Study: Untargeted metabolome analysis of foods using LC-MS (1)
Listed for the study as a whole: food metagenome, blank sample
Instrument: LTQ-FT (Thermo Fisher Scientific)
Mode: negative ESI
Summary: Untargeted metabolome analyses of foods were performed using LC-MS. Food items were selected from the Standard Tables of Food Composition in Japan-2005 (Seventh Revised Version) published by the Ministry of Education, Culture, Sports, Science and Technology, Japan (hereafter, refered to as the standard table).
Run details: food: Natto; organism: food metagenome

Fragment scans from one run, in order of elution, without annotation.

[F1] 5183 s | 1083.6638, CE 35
strong (>30%): 453.457 512.353 680.587 741.456 786.688 800.876 822.937 834.612 842.375 883.324 896.439 1038.975 1064.690 1065.454
medium (5-30%): 452.790 504.449 780.263 829.677 838.678 886.518 906.037 1011.388

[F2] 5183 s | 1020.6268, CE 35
strong (>30%): 794.586 812.584 1002.540
medium (5-30%): 452.471 776.484
weak (<5%): 470.442 660.699 665.515 678.641 681.576 683.568 984.481

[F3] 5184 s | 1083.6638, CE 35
strong (>30%): 1040.838 1065.463 1066.635
medium (5-30%): 522.076 706.378 719.326 798.709 803.524 835.723 849.691 858.197 894.783 969.484 996.710 1021.000 1023.040 1052.980 1069.354
weak (<5%): 729.508 824.588 940.564 1036.655

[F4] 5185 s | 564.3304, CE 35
strong (>30%): 504.342
weak (<5%): 279.360

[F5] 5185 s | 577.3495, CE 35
strong (>30%): 291.117 333.151 559.346
medium (5-30%): 273.186 396.351 541.386
weak (<5%): 285.346

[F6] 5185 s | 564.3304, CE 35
strong (>30%): 505.376 506.338
medium (5-30%): 504.558
weak (<5%): 280.235

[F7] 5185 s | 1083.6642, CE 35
strong (>30%): 740.743 741.427 742.322 797.415 798.537 828.218 964.499 1020.575 1040.678 1048.541 1052.877 1054.924 1062.623 1066.642
medium (5-30%): 504.456 686.838 712.738 808.512 1034.845 1065.786 1067.679 1069.473

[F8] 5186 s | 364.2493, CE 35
strong (>30%): 334.305
medium (5-30%): 316.369 335.270
weak (<5%): 317.370

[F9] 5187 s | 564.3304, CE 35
strong (>30%): 504.343
medium (5-30%): 505.429
weak (<5%): 279.319

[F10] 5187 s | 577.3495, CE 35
strong (>30%): 291.160 333.149 559.369
medium (5-30%): 273.194 396.382 541.342
weak (<5%): 378.300

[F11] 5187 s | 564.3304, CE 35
strong (>30%): 505.461 506.346
medium (5-30%): 504.563
weak (<5%): 279.331 281.261 548.184

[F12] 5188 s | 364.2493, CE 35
strong (>30%): 334.312
medium (5-30%): 290.330 302.373 316.349 335.271
weak (<5%): 277.325

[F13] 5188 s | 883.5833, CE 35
strong (>30%): 364.279
medium (5-30%): 334.313 822.552
weak (<5%): 316.238 823.555 839.174

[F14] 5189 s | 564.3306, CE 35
strong (>30%): 504.338
medium (5-30%): 505.358
weak (<5%): 279.305

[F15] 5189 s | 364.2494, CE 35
strong (>30%): 334.308 335.305
medium (5-30%): 290.361 302.369 316.374
weak (<5%): 277.319

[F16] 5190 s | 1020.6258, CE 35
strong (>30%): 794.506 795.498 812.520 1002.623 1003.644
medium (5-30%): 452.395 678.461 776.561 777.571 813.529
weak (<5%): 453.466 470.471 471.373 568.335 663.481 665.585 679.618 683.566 845.545 889.639 984.606 985.628

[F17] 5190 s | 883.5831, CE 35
strong (>30%): 364.333
medium (5-30%): 334.304 822.406
weak (<5%): 316.153 504.406 804.443 805.663 823.427 864.755

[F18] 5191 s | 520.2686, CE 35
strong (>30%): 433.301
weak (<5%): 152.935 415.365

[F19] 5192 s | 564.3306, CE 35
strong (>30%): 504.345
medium (5-30%): 505.346
weak (<5%): 279.322

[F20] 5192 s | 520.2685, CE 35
strong (>30%): 433.288
weak (<5%): 152.986 415.341

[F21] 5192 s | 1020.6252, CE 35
strong (>30%): 794.520 795.535 812.564 813.619 1002.636 1003.601
medium (5-30%): 452.375 678.514 776.531 777.514 985.583
weak (<5%): 453.455 470.374 471.450 568.280 660.677 665.527 679.582 683.574 684.589 845.601 984.562

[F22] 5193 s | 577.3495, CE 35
strong (>30%): 333.182 559.389
medium (5-30%): 273.087 291.166 334.244 396.311 541.353 542.459 560.362
weak (<5%): 170.017 274.211 285.229 292.208 397.293 534.361

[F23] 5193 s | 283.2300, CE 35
strong (>30%): 237.254 265.219
medium (5-30%): 209.235 263.327
weak (<5%): 83.052 84.965 111.048 167.048 181.225 193.188 195.182 211.177 239.189 267.164 267.999

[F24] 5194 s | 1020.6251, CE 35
strong (>30%): 794.547 795.594 812.551 1002.602 1003.572
medium (5-30%): 452.404 678.529 776.539 777.568 813.589
weak (<5%): 453.426 470.411 471.475 568.350 665.521 679.548 683.488 684.546 845.505 889.355 984.589 985.640

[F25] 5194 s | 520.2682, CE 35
strong (>30%): 433.284
weak (<5%): 152.987 415.334

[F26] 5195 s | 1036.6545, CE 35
strong (>30%): 1018.571
medium (5-30%): 452.406 694.650 1000.639
weak (<5%): 323.246 339.347 665.426 683.540 776.589 792.631 794.652 861.659 974.420 992.746

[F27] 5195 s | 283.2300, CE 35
strong (>30%): 237.224 265.295
medium (5-30%): 263.189
weak (<5%): 82.973 84.947 96.936 193.225 195.213 239.029 247.269 268.164

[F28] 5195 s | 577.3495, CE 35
strong (>30%): 334.246 341.213 560.326
medium (5-30%): 291.131 292.192 323.194 333.117 542.435 561.447
weak (<5%): 179.016 269.249 273.189 274.197 285.207 293.142 297.086 335.198 397.382 398.411 534.397 543.509

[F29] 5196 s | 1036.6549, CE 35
strong (>30%): 1018.624
medium (5-30%): 452.382 694.539 1000.585 1017.907
weak (<5%): 339.258 665.684 683.455 776.542 792.499 794.468 861.618 905.369 992.578

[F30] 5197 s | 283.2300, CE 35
strong (>30%): 237.206 265.221
medium (5-30%): 209.247
weak (<5%): 82.964 84.968 97.101 167.131 181.111 193.193 195.050 211.203 238.147 239.086 247.230 268.093

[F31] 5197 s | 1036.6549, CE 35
strong (>30%): 1018.657 1019.687
medium (5-30%): 339.245 452.368 694.586 695.537 1000.602 1001.616
weak (<5%): 323.193 340.291 453.434 665.567 666.558 683.426 776.536 777.584 792.357 794.507 795.609 861.607 862.735 905.556

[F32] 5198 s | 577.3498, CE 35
strong (>30%): 341.174 560.370
medium (5-30%): 255.269 291.200 292.231 323.176 333.176 334.145 542.374 561.473
weak (<5%): 179.120 269.329 273.128 274.184 293.056 297.345 335.257 396.376 397.223 534.477 543.401 559.747

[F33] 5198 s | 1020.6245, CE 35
strong (>30%): 795.547 796.614 1003.611 1004.700
medium (5-30%): 452.339 680.559 777.575 778.530 794.656 812.594 813.482 814.525 986.612
weak (<5%): 453.441 471.430 666.500 679.289 684.571 776.577 847.622 891.584 985.419

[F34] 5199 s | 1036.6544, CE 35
strong (>30%): 1018.645
medium (5-30%): 339.324 694.601 1000.658
weak (<5%): 452.355 665.546 683.546 776.531 792.572 794.581 861.630

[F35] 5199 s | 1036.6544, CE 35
strong (>30%): 1018.672 1019.603
medium (5-30%): 339.313 452.440 694.567 695.533 1000.635 1001.722
weak (<5%): 323.256 340.393 453.435 665.407 666.595 683.549 776.533 777.586 792.570 794.559 795.620 861.708 862.532 905.525

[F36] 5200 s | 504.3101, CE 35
strong (>30%): 279.248
weak (<5%): 242.097

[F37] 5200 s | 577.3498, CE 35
strong (>30%): 341.217 560.353
medium (5-30%): 255.320 291.154 292.269 323.152 333.203 334.143 542.449 561.318
weak (<5%): 178.932 269.311 273.150 274.231 297.018 335.309 396.240 397.489 534.707 535.547

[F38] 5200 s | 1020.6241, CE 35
strong (>30%): 795.551 796.526 1003.663 1004.641
medium (5-30%): 680.646 777.542 778.537 794.629 812.636 813.556 814.639 986.766
weak (<5%): 438.368 452.394 453.410 470.518 665.480 666.543 678.257 679.463 776.547 986.023

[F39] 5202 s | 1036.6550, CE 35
strong (>30%): 1018.648 1019.633
medium (5-30%): 339.287 452.363 694.573 695.602 1000.632 1001.686
weak (<5%): 323.367 340.307 453.402 665.490 666.584 683.498 776.492 777.526 792.729 794.570 795.539 861.620 862.706

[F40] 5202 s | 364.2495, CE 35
strong (>30%): 334.301
medium (5-30%): 290.320 302.367 316.394
weak (<5%): 277.327

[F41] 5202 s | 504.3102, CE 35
strong (>30%): 279.233
weak (<5%): 242.140

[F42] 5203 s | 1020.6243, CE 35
strong (>30%): 795.524 796.510 813.523 1003.727 1004.637
medium (5-30%): 452.436 680.535 777.471 778.574 794.682 812.567 814.600 986.631
weak (<5%): 453.287 471.500 472.543 679.488 683.558 776.476 847.545 985.484 1002.979

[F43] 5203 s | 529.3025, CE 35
strong (>30%): 249.099 279.250
medium (5-30%): 267.074 511.279
weak (<5%): 174.929 231.153 469.367

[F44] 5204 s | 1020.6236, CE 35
strong (>30%): 794.522 812.507 1002.698
medium (5-30%): 452.485 678.513 776.489 984.607
weak (<5%): 470.433 568.452 660.595 665.574 683.543 845.574 889.662 1002.094

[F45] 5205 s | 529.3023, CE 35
strong (>30%): 249.048 279.255
medium (5-30%): 231.071 267.103 511.275
weak (<5%): 174.968 205.142 469.346

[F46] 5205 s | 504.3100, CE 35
strong (>30%): 279.272
weak (<5%): 242.140

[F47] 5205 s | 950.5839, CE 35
strong (>30%): 932.562
medium (5-30%): 452.376 608.496 914.522
weak (<5%): 323.224 339.313 665.548 683.593 706.556 775.509 776.555 794.456 819.634 870.588

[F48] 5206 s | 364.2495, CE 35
strong (>30%): 334.309
medium (5-30%): 290.272 302.391 316.353
weak (<5%): 277.358

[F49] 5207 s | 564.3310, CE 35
strong (>30%): 504.340
weak (<5%): 279.311

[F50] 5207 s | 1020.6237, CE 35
strong (>30%): 794.490 812.497 1002.560
medium (5-30%): 452.398 776.532
weak (<5%): 470.361 568.230 663.341 665.417 678.540 683.545 845.521 889.517 984.635

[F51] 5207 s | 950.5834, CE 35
strong (>30%): 932.558
medium (5-30%): 339.328 452.358 608.480 914.609
weak (<5%): 323.277 665.575 683.573 775.447 776.594 794.598

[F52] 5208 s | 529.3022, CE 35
strong (>30%): 249.137 279.236
medium (5-30%): 231.096 267.172 511.357
weak (<5%): 175.049 468.753 469.385

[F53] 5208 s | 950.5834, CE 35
strong (>30%): 932.627 933.566
medium (5-30%): 339.282 452.360 608.531 609.615 914.589 915.599
weak (<5%): 323.253 340.390 453.386 665.552 683.477 706.514 775.529 776.598 777.627 794.571 795.657 819.498

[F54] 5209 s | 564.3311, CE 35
strong (>30%): 504.331
weak (<5%): 279.362

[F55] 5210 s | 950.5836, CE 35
strong (>30%): 932.571
medium (5-30%): 339.341 452.431 608.498 914.575
weak (<5%): 321.274 323.170 366.309 665.444 683.578 706.446 775.481 776.600 794.534 906.526

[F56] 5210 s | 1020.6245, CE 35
strong (>30%): 794.538 812.496 1002.570
medium (5-30%): 452.473 678.604 776.547
weak (<5%): 453.369 470.374 637.506 665.517 683.589 845.574 889.434 984.684

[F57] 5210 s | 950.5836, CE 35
strong (>30%): 932.555 933.565
medium (5-30%): 339.279 452.371 608.548 609.515 914.621 915.621
weak (<5%): 323.299 453.414 665.549 666.546 683.566 706.347 775.712 776.622 777.551 794.586 795.623 819.578

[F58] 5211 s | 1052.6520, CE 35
strong (>30%): 1020.601 1034.570
medium (5-30%): 794.577 812.497 1002.611 1016.690
weak (<5%): 452.469 470.336 540.394 665.437 678.446 710.535 776.477 808.475 818.431 836.501 854.624 864.529 877.659 882.608 921.484

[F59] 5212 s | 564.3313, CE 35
strong (>30%): 504.355
weak (<5%): 279.271

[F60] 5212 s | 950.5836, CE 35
strong (>30%): 932.581 933.572
medium (5-30%): 339.286 452.448 608.516 609.552 914.607 915.694
weak (<5%): 321.355 323.286 453.540 665.548 666.670 683.545 706.288 775.611 776.563 777.663 794.594 819.541
